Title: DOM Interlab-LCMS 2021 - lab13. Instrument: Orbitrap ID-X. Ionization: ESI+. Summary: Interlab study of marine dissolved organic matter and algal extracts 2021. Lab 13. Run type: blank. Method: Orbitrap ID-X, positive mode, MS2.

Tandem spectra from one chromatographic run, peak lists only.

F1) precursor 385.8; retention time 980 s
m/z | relative abundance
---: | ---:
173.5 | 8.4
173.5 | 4.4
324.6 | 100.0
325.7 | 18.5
385.7 | 61.6
385.8 | 17.4

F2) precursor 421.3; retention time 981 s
m/z | relative abundance
---: | ---:
81.0 | 90.0
89.1 | 4.6
91.1 | 84.7
159.1 | 48.3
173.5 | 14.8
217.1 | 100.0
227.2 | 59.7

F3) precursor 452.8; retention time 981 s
m/z | relative abundance
---: | ---:
89.1 | 58.1
133.2 | 46.9
151.2 | 4.5
163.3 | 4.9
173.5 | 10.1
173.5 | 6.1
177.3 | 6.7
197.4 | 4.0
239.4 | 100.0
240.4 | 7.7
371.5 | 4.5
435.8 | 5.6

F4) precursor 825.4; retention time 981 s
m/z | relative abundance
---: | ---:
173.5 | 11.3
251.5 | 9.0
313.6 | 100.0
314.6 | 31.8
325.6 | 73.0
326.6 | 28.1
465.7 | 8.3
539.8 | 13.6
552.8 | 8.3
564.1 | 69.5
565.1 | 61.8
622.0 | 20.8
713.1 | 10.4
825.3 | 31.5

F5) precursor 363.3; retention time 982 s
m/z | relative abundance
---: | ---:
89.1 | 4.6
91.1 | 100.0
159.1 | 48.3
227.2 | 26.4

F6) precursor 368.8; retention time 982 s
m/z | relative abundance
---: | ---:
324.6 | 100.0
325.7 | 25.4

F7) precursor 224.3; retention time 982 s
m/z | relative abundance
---: | ---:
59.1 | 18.8
93.2 | 38.5
114.1 | 100.0
132.1 | 26.5
142.1 | 31.0
155.1 | 89.7
156.1 | 14.0
160.1 | 33.8
165.2 | 23.3
166.3 | 17.1
179.2 | 23.7
183.2 | 70.4
201.2 | 19.6
224.3 | 57.9

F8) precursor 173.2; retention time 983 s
m/z | relative abundance
---: | ---:
50.0 | 3.8
51.9 | 3.7
53.7 | 4.0
57.1 | 3.7
65.0 | 3.9
70.8 | 4.0
70.9 | 3.9
86.2 | 4.6
91.1 | 13.3
100.2 | 18.5
128.3 | 10.2
173.2 | 100.0
173.3 | 4.9
173.5 | 6.6

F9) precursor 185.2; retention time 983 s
m/z | relative abundance
---: | ---:
62.0 | 13.5
96.4 | 6.0
117.1 | 45.5
118.1 | 65.6
121.1 | 23.0
122.1 | 9.2
126.6 | 6.7
140.1 | 85.3
141.1 | 100.0
144.1 | 56.3
145.1 | 25.9
173.5 | 38.5
182.2 | 12.1
185.2 | 13.0

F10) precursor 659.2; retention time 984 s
m/z | relative abundance
---: | ---:
87.1 | 12.5
89.1 | 91.3
133.2 | 100.0
173.5 | 78.7
177.3 | 25.9
221.4 | 7.0
227.2 | 10.5
281.5 | 6.4
411.0 | 6.0
459.7 | 91.8
460.7 | 19.2
494.3 | 5.8
604.6 | 7.3
659.2 | 52.5

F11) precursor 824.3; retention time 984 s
m/z | relative abundance
---: | ---:
173.5 | 29.6
173.5 | 27.0
251.5 | 6.7
313.6 | 98.5
325.6 | 74.5
465.7 | 7.6
487.6 | 9.2
539.8 | 18.0
551.8 | 19.2
564.1 | 82.5
599.9 | 23.3
712.1 | 27.3
713.1 | 26.9
824.3 | 100.0

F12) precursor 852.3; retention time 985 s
m/z | relative abundance
---: | ---:
139.3 | 9.8
142.0 | 9.9
146.8 | 15.0
146.9 | 10.7
173.5 | 21.2
176.7 | 9.9
225.1 | 10.8
227.2 | 15.4
241.2 | 10.1
308.7 | 11.5
329.4 | 13.2
583.8 | 29.8
595.8 | 23.1
852.3 | 100.0

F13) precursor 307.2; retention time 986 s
m/z | relative abundance
---: | ---:
63.0 | 36.2
86.1 | 7.2
91.1 | 35.8
130.1 | 100.0
173.5 | 10.2
198.2 | 8.5

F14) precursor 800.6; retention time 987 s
m/z | relative abundance
---: | ---:
130.1 | 10.8
173.5 | 100.0
173.5 | 18.4
217.1 | 22.0
227.2 | 31.5
266.2 | 22.0
310.6 | 10.9
319.7 | 10.2
359.6 | 13.7
394.9 | 11.6
664.0 | 10.1
687.7 | 10.2
759.3 | 11.7
792.1 | 10.7

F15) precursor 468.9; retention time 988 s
m/z | relative abundance
---: | ---:
89.1 | 72.6
129.1 | 4.8
130.2 | 6.6
133.2 | 57.0
173.5 | 16.2
177.3 | 16.7
195.3 | 5.1
239.4 | 14.8
283.5 | 100.0
284.5 | 11.3
451.8 | 8.0
468.9 | 6.4

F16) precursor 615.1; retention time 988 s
m/z | relative abundance
---: | ---:
81.0 | 7.1
89.1 | 100.0
91.1 | 5.8
133.2 | 80.0
173.5 | 9.9
173.5 | 16.1
177.3 | 20.3
217.1 | 26.7
227.2 | 12.4
411.3 | 7.1
415.7 | 86.9
416.7 | 18.8
598.0 | 8.4
615.1 | 37.2

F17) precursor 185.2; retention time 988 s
m/z | relative abundance
---: | ---:
62.0 | 16.2
99.1 | 8.6
117.1 | 54.2
118.1 | 54.9
121.1 | 26.3
126.1 | 6.2
140.1 | 100.0
141.1 | 85.3
144.1 | 58.1
145.1 | 12.9
173.5 | 15.9
181.2 | 4.9
182.2 | 7.6
185.2 | 7.2

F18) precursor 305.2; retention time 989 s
m/z | relative abundance
---: | ---:
63.0 | 9.7
72.0 | 7.0
91.1 | 88.0
91.1 | 10.2
98.1 | 7.5
122.8 | 7.0
130.1 | 30.2
154.0 | 7.0
173.5 | 12.4
173.5 | 14.9
212.4 | 8.6
247.7 | 7.4
305.5 | 100.0
305.5 | 7.3

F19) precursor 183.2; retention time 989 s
m/z | relative abundance
---: | ---:
57.0 | 6.1
60.0 | 34.1
73.0 | 4.0
101.1 | 27.9
114.1 | 34.5
119.1 | 100.0
129.1 | 4.8
132.1 | 4.6
142.1 | 77.6
155.1 | 5.1

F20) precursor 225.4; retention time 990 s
m/z | relative abundance
---: | ---:
99.1 | 11.7
100.1 | 19.8
117.1 | 29.7
118.1 | 100.0
140.1 | 21.5
141.1 | 44.5
144.1 | 23.3
162.1 | 47.3
185.2 | 22.5
225.4 | 4.4
225.4 | 9.7

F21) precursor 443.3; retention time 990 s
m/z | relative abundance
---: | ---:
91.1 | 100.0
130.1 | 6.6
159.1 | 43.0
173.5 | 25.1
217.1 | 4.1
227.2 | 18.9
239.1 | 21.7
261.1 | 18.2
266.2 | 5.4
307.2 | 24.4

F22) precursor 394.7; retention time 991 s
m/z | relative abundance
---: | ---:
89.1 | 52.8
91.1 | 6.5
133.2 | 30.0
151.2 | 5.1
173.5 | 8.7
177.3 | 6.9
195.3 | 100.0
196.3 | 8.0
377.7 | 6.0
394.7 | 4.1

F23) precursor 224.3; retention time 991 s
m/z | relative abundance
---: | ---:
93.2 | 26.5
114.1 | 100.0
121.2 | 12.2
132.1 | 15.5
138.1 | 14.1
142.1 | 55.3
155.1 | 21.7
156.1 | 16.9
160.1 | 21.4
165.2 | 18.1
178.1 | 11.8
183.2 | 16.8
201.2 | 17.1
224.4 | 48.6

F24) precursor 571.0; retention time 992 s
m/z | relative abundance
---: | ---:
89.1 | 100.0
90.2 | 8.9
133.2 | 80.5
134.2 | 10.5
173.5 | 7.3
173.5 | 38.7
173.6 | 6.8
177.3 | 24.5
178.3 | 9.2
371.6 | 55.6
372.6 | 44.1
373.6 | 9.0
532.0 | 7.0
556.0 | 9.0

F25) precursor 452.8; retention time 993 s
m/z | relative abundance
---: | ---:
89.1 | 49.2
91.1 | 6.5
130.1 | 5.1
133.2 | 42.1
163.3 | 4.8
173.5 | 7.9
177.3 | 6.2
239.4 | 100.0
240.4 | 9.5
317.5 | 4.4
371.5 | 5.4
435.8 | 4.4

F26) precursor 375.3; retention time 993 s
m/z | relative abundance
---: | ---:
63.0 | 6.9
91.1 | 100.0
122.9 | 4.8
130.1 | 17.8
151.4 | 5.1
159.1 | 20.8
170.8 | 5.0
173.5 | 8.6
173.5 | 30.5
225.5 | 5.2
227.2 | 5.4
239.1 | 17.6
261.1 | 8.6
307.2 | 5.2

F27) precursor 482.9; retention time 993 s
m/z | relative abundance
---: | ---:
89.1 | 63.8
130.2 | 6.4
133.2 | 45.4
173.5 | 8.1
177.3 | 18.0
195.3 | 4.0
239.4 | 4.1
283.5 | 100.0
284.5 | 15.5
465.8 | 5.3
482.9 | 6.8

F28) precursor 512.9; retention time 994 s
m/z | relative abundance
---: | ---:
89.1 | 92.6
91.1 | 24.5
133.2 | 79.4
159.1 | 12.2
173.5 | 8.4
177.3 | 21.7
227.2 | 13.4
241.1 | 7.0
283.5 | 14.9
309.2 | 20.9
327.5 | 100.0
328.5 | 19.8
495.9 | 7.3
512.9 | 15.9

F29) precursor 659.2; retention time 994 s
m/z | relative abundance
---: | ---:
87.1 | 10.6
89.1 | 100.0
91.1 | 16.9
130.2 | 11.6
133.2 | 83.9
173.5 | 64.1
177.3 | 25.9
221.4 | 9.3
227.2 | 15.8
283.5 | 7.7
307.2 | 15.2
459.7 | 90.5
460.7 | 22.2
659.2 | 39.3

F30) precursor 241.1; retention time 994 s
m/z | relative abundance
---: | ---:
65.0 | 14.9
91.1 | 100.0
159.1 | 26.0
173.5 | 4.9
200.4 | 20.1

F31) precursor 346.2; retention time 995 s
m/z | relative abundance
---: | ---:
63.0 | 8.7
91.1 | 100.0
130.1 | 15.9
173.5 | 15.6
237.1 | 9.6

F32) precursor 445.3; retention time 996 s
m/z | relative abundance
---: | ---:
81.0 | 8.3
86.2 | 4.5
91.1 | 100.0
159.1 | 40.7
173.5 | 21.5
173.5 | 11.4
219.1 | 4.5
227.2 | 27.6
241.1 | 18.0
260.2 | 4.5
263.1 | 19.4
297.2 | 4.2
309.2 | 20.1
335.3 | 4.3

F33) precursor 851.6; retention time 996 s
m/z | relative abundance
---: | ---:
91.1 | 22.0
146.8 | 23.7
159.1 | 24.2
173.5 | 21.2
227.2 | 62.1
307.2 | 22.6
311.5 | 19.5
368.1 | 20.2
443.3 | 48.7
490.0 | 19.9
550.0 | 19.9
583.8 | 100.0
595.8 | 39.4
831.6 | 19.2

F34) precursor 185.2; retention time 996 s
m/z | relative abundance
---: | ---:
58.0 | 5.6
62.0 | 12.7
99.1 | 4.9
117.1 | 57.5
118.1 | 62.0
121.1 | 27.7
140.1 | 96.6
141.1 | 100.0
144.1 | 58.0
162.1 | 5.5
181.2 | 8.0
182.2 | 6.6
185.2 | 13.4
185.2 | 5.1

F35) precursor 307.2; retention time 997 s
m/z | relative abundance
---: | ---:
63.0 | 20.4
91.1 | 100.0
130.1 | 45.6
159.1 | 5.5
173.5 | 5.2
198.2 | 5.6
239.1 | 4.7

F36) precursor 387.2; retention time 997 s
m/z | relative abundance
---: | ---:
63.0 | 13.5
87.6 | 5.8
91.1 | 100.0
130.1 | 40.2
173.5 | 8.9
173.5 | 32.5
182.3 | 5.6
188.1 | 7.0
229.9 | 6.3
239.1 | 6.2
278.2 | 7.5
325.7 | 12.1
356.1 | 6.1
387.6 | 13.3

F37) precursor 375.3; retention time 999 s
m/z | relative abundance
---: | ---:
63.0 | 4.2
91.1 | 100.0
130.1 | 9.0
159.1 | 16.2
173.5 | 5.9
173.5 | 9.4
239.1 | 12.3
261.1 | 9.4
307.2 | 5.4
312.2 | 9.7
335.2 | 8.3

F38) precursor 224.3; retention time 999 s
m/z | relative abundance
---: | ---:
93.2 | 30.9
114.1 | 100.0
121.2 | 12.9
132.1 | 15.4
138.1 | 12.8
142.1 | 52.2
155.1 | 21.3
156.1 | 18.8
160.1 | 19.5
165.2 | 19.7
178.1 | 13.1
183.2 | 17.0
201.2 | 19.2
224.4 | 50.1

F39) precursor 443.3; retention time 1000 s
m/z | relative abundance
---: | ---:
91.1 | 100.0
159.1 | 34.4
173.5 | 10.4
227.2 | 26.5
239.1 | 20.8
261.1 | 12.9
307.2 | 27.2

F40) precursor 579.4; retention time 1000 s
m/z | relative abundance
---: | ---:
91.1 | 95.4
159.1 | 64.4
173.5 | 24.8
217.1 | 10.6
227.2 | 91.5
239.1 | 40.0
261.1 | 17.1
279.2 | 6.8
282.6 | 18.4
307.2 | 100.0
308.2 | 6.5
324.6 | 15.8
341.7 | 7.4
443.3 | 7.6

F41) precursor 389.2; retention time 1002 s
m/z | relative abundance
---: | ---:
91.1 | 100.0
130.1 | 5.1
146.8 | 4.2
159.1 | 4.2
173.5 | 6.2
185.1 | 17.5
186.1 | 4.5
217.1 | 4.2
239.1 | 23.3
253.1 | 11.0
261.1 | 11.0
307.2 | 12.5

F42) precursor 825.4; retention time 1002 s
m/z | relative abundance
---: | ---:
109.2 | 7.4
173.5 | 28.6
311.0 | 7.3
313.6 | 100.0
314.6 | 26.3
325.6 | 90.0
326.6 | 16.7
539.8 | 13.0
540.8 | 10.7
564.1 | 57.1
565.1 | 46.1
621.5 | 7.5
714.1 | 12.0
825.3 | 54.1

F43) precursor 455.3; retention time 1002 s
m/z | relative abundance
---: | ---:
89.1 | 13.3
91.1 | 100.0
130.1 | 13.3
133.3 | 6.4
140.9 | 6.7
159.1 | 13.4
173.5 | 29.2
227.2 | 7.5
239.1 | 22.8
239.4 | 13.0
240.4 | 6.8
261.1 | 12.3
307.2 | 24.3
379.2 | 7.5

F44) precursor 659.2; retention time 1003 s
m/z | relative abundance
---: | ---:
89.1 | 90.1
91.1 | 42.7
133.2 | 98.6
159.1 | 13.2
173.5 | 64.3
177.3 | 32.7
227.2 | 14.1
239.1 | 16.8
261.1 | 8.4
307.2 | 46.5
381.7 | 7.0
459.7 | 100.0
460.7 | 17.8
659.2 | 40.4

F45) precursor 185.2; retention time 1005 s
m/z | relative abundance
---: | ---:
58.0 | 5.8
62.0 | 12.7
99.1 | 6.3
100.1 | 5.0
117.1 | 56.8
118.1 | 69.5
121.1 | 25.2
140.1 | 94.1
141.1 | 100.0
144.1 | 59.7
162.1 | 6.7
181.2 | 8.1
182.2 | 6.4
185.2 | 15.8

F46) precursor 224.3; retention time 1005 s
m/z | relative abundance
---: | ---:
93.2 | 28.7
98.1 | 11.4
114.1 | 100.0
121.2 | 11.5
132.1 | 12.7
138.1 | 12.1
142.1 | 51.8
155.1 | 19.9
156.1 | 15.9
160.1 | 18.8
165.2 | 18.2
183.2 | 17.0
201.2 | 12.5
224.4 | 44.8

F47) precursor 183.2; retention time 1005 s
m/z | relative abundance
---: | ---:
57.0 | 4.3
60.0 | 30.7
101.1 | 28.9
114.1 | 24.1
119.1 | 100.0
132.1 | 4.2
142.1 | 4.1
142.1 | 77.8
155.1 | 4.4

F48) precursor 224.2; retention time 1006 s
m/z | relative abundance
---: | ---:
79.1 | 15.0
93.2 | 43.1
114.1 | 100.0
121.2 | 20.2
132.1 | 33.5
142.1 | 30.7
155.1 | 90.8
156.1 | 24.3
160.1 | 29.3
165.2 | 34.4
179.2 | 41.8
183.2 | 67.0
201.2 | 39.3
224.4 | 83.5

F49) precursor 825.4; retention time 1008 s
m/z | relative abundance
---: | ---:
173.5 | 15.1
227.4 | 12.3
313.6 | 100.0
314.6 | 25.3
325.6 | 31.9
326.6 | 17.4
327.6 | 30.7
539.8 | 24.5
564.1 | 14.5
565.1 | 32.4
566.1 | 54.9
669.9 | 9.4
763.9 | 8.8
802.0 | 8.5

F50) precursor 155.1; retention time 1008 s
m/z | relative abundance
---: | ---:
73.0 | 32.6
73.1 | 36.4
90.1 | 14.5
91.0 | 21.2
91.1 | 54.6
93.6 | 23.3
101.6 | 18.1
102.6 | 100.0
113.1 | 13.3
114.1 | 43.5
114.1 | 33.8
114.2 | 14.6
122.1 | 24.8
155.3 | 50.2

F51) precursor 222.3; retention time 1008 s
m/z | relative abundance
---: | ---:
58.1 | 45.3
91.1 | 22.1
112.1 | 34.0
113.1 | 32.7
119.2 | 38.6
135.2 | 26.2
153.1 | 36.1
154.1 | 20.9
159.1 | 21.0
163.2 | 19.8
173.5 | 26.6
178.3 | 26.8
182.2 | 34.0
222.3 | 100.0

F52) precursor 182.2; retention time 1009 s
m/z | relative abundance
---: | ---:
58.0 | 12.2
99.1 | 20.9
100.1 | 4.8
113.1 | 5.9
117.1 | 61.3
118.1 | 10.3
118.1 | 20.7
126.1 | 11.5
140.1 | 100.0
141.1 | 5.6
141.1 | 24.7
141.3 | 12.0

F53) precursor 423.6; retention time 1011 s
m/z | relative abundance
---: | ---:
75.9 | 4.9
89.1 | 13.0
91.1 | 4.6
94.8 | 4.5
123.8 | 4.8
133.2 | 6.9
153.6 | 4.5
173.5 | 11.9
178.0 | 4.6
178.7 | 5.0
239.4 | 13.3
263.5 | 4.6
423.6 | 100.0
423.7 | 6.3

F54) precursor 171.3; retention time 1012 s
m/z | relative abundance
---: | ---:
55.1 | 29.1
55.2 | 5.1
55.4 | 4.8
59.7 | 5.0
72.1 | 85.2
74.0 | 5.8
76.7 | 4.9
83.2 | 22.3
89.2 | 54.2
91.2 | 5.1
100.2 | 11.7
130.3 | 8.3
161.7 | 5.2
171.3 | 100.0

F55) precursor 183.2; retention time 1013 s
m/z | relative abundance
---: | ---:
60.0 | 21.5
101.1 | 4.0
114.1 | 17.5
119.1 | 49.3
132.1 | 6.5
142.1 | 100.0
155.1 | 14.7
183.2 | 4.1
183.2 | 6.7

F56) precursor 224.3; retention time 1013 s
m/z | relative abundance
---: | ---:
79.1 | 11.2
93.2 | 34.0
114.1 | 100.0
121.2 | 14.7
132.1 | 31.9
142.1 | 34.1
155.1 | 86.1
156.1 | 19.8
160.1 | 29.7
165.2 | 23.3
179.2 | 30.8
183.2 | 62.4
201.2 | 26.1
224.3 | 57.6

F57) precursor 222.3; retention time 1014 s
m/z | relative abundance
---: | ---:
58.1 | 58.1
91.1 | 29.4
97.1 | 24.3
112.1 | 60.9
113.1 | 62.5
119.2 | 46.6
135.2 | 30.2
140.1 | 28.8
141.1 | 65.3
159.1 | 25.4
163.2 | 25.1
178.3 | 39.8
182.2 | 22.8
222.3 | 100.0

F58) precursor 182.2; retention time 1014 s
m/z | relative abundance
---: | ---:
58.0 | 8.2
113.1 | 7.6
117.1 | 31.3
118.1 | 8.5
126.1 | 7.9
140.1 | 100.0
141.1 | 5.6
141.1 | 25.3
141.3 | 10.8

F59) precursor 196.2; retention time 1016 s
m/z | relative abundance
---: | ---:
73.0 | 32.4
91.0 | 17.1
114.1 | 100.0
132.1 | 19.3
155.1 | 23.1

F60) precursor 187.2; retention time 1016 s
m/z | relative abundance
---: | ---:
63.0 | 21.4
83.2 | 14.5
88.1 | 40.2
119.1 | 68.9
120.1 | 68.1
122.1 | 13.8
123.1 | 17.9
142.1 | 90.9
143.1 | 100.0
145.1 | 37.1
146.1 | 38.3
173.5 | 24.3
187.2 | 16.7
187.3 | 24.0

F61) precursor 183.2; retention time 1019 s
m/z | relative abundance
---: | ---:
57.0 | 4.7
60.0 | 23.4
73.0 | 4.6
114.1 | 27.9
119.1 | 51.9
132.1 | 9.5
142.1 | 100.0
155.1 | 23.3
173.5 | 5.3
183.2 | 5.9
183.2 | 7.6

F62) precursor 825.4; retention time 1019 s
m/z | relative abundance
---: | ---:
95.2 | 10.4
173.5 | 41.0
173.6 | 8.2
239.5 | 8.5
251.5 | 8.9
313.6 | 100.0
314.6 | 37.0
325.6 | 70.2
326.6 | 23.2
539.8 | 19.5
551.8 | 13.6
564.1 | 50.4
565.1 | 45.4
825.3 | 16.4

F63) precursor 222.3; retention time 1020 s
m/z | relative abundance
---: | ---:
58.1 | 54.5
91.1 | 28.4
112.1 | 36.5
113.1 | 45.9
119.2 | 44.1
135.2 | 25.8
141.1 | 27.4
153.1 | 35.8
154.1 | 27.0
159.1 | 29.8
178.3 | 41.5
181.2 | 30.0
182.2 | 54.5
222.3 | 100.0

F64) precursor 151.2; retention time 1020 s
m/z | relative abundance
---: | ---:
75.1 | 6.0
77.6 | 11.0
78.1 | 56.4
86.6 | 15.4
87.1 | 87.1
89.1 | 11.1
89.6 | 71.1
98.1 | 15.5
98.6 | 100.0
109.6 | 6.0
110.1 | 41.0
113.1 | 10.6
114.1 | 70.0
132.1 | 12.3
